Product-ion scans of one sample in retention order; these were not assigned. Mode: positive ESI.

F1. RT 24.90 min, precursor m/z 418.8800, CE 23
1. 300.0940 / 5419
2. 240.0124 / 5165
3. 228.9617 / 5146
4. 202.0894 / 9999
5. 117.1271 / 5185
6. 82.1038 / 4931
7. 74.0324 / 5717

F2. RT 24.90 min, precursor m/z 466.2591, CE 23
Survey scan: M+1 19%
1. 299.7638 / 7655
2. 270.7629 / 9247
3. 264.6348 / 8363
4. 148.3739 / 8778
5. 143.6230 / 8915
6. 130.4936 / 9096
7. 110.7347 / 8886
8. 106.2782 / 8954
9. 89.1716 / 7304
10. 87.3134 / 8100
11. 77.2657 / 9999
12. 71.3404 / 8940
13. 71.2715 / 9130
14. 70.8437 / 9657
15. 64.7943 / 8871
16. 63.9008 / 7826

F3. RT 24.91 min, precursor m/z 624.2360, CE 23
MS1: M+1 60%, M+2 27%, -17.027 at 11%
1. 337.0478 / 8193
2. 317.3892 / 9999
3. 266.0551 / 8564
4. 246.9540 / 9301
5. 101.0146 / 7665
6. 99.9635 / 9232

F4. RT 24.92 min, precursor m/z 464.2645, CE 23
1. 202.0895 / 9999
2. 125.1354 / 4963
3. 79.0776 / 5117
4. 63.9512 / 5009
5. 59.0244 / 5620

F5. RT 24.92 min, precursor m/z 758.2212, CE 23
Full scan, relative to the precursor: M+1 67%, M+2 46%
1. 758.2187 / 1005
2. 703.3607 / 629
3. 538.1689 / 732
4. 503.1077 / 5244
5. 453.9015 / 601
6. 429.0883 / 5971
7. 415.0371 / 4328
8. 382.9157 / 521
9. 359.0282 / 3127
10. 355.0706 / 3999
11. 341.0182 / 1278
12. 299.0615 / 9999
13. 295.1030 / 791
14. 281.0507 / 3596
15. 239.0954 / 1638
16. 228.9641 / 867
17. 225.0430 / 1346
18. 221.0846 / 2717
19. 184.1729 / 468
20. 167.0555 / 745
21. 149.9824 / 494
22. 149.0451 / 847

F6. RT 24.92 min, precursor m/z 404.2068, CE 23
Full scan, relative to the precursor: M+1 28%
1. 381.3547 / 7836
2. 339.7833 / 8661
3. 249.8731 / 9999
4. 188.0728 / 8324
5. 119.8929 / 8359
6. 52.9754 / 8388

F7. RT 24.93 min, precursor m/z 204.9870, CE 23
1. 204.9868 / 9999
2. 202.0893 / 1707
3. 187.1555 / 1136
4. 111.9211 / 1051
5. 88.9783 / 1858
6. 65.9433 / 982

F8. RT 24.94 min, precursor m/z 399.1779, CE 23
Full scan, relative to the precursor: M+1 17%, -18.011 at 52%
1. 399.1778 / 9999
2. 234.8174 / 192
3. 228.9675 / 362
4. 127.9268 / 242
5. 97.9083 / 236

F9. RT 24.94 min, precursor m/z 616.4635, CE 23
1. 595.8913 / 7470
2. 517.8964 / 7475
3. 473.8450 / 8525
4. 400.4528 / 7309
5. 228.9688 / 9999
6. 111.9119 / 6904
7. 89.0598 / 8573
8. 89.0302 / 7553

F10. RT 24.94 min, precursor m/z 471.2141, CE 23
1. 471.2144 / 9999
2. 392.3625 / 1407
3. 228.9699 / 7377
4. 227.2191 / 1490
5. 202.0894 / 2285
6. 81.0094 / 1350
7. 52.8924 / 1247

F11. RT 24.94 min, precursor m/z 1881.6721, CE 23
1. 1554.5907 / 9169
2. 1444.6594 / 9330
3. 1365.5123 / 7441
4. 1357.3232 / 9999
5. 719.7930 / 7446
6. 702.6252 / 8720
7. 687.1524 / 8095
8. 573.2661 / 8090
9. 534.3828 / 7138
10. 432.1397 / 7109
11. 363.8096 / 8910
12. 228.9708 / 8666

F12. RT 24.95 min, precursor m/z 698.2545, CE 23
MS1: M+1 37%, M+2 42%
1. 282.5093 / 8695
2. 261.8296 / 8671
3. 254.3591 / 8876
4. 244.3022 / 9735
5. 123.4783 / 9208
6. 121.6344 / 8417
7. 119.4504 / 8153
8. 79.9751 / 9999

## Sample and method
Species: Homo sapiens
MS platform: Thermo Orbitrap Exploris 240
Study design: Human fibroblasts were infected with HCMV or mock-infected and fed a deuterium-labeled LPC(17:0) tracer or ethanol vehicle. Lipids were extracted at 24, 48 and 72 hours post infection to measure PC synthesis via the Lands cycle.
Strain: HFF-hTERT fibroblasts
Treatment: HCMV infection (TB40/E-GFP)
Time: 24 hours post infection
Material: cultured fibroblast cells
Title: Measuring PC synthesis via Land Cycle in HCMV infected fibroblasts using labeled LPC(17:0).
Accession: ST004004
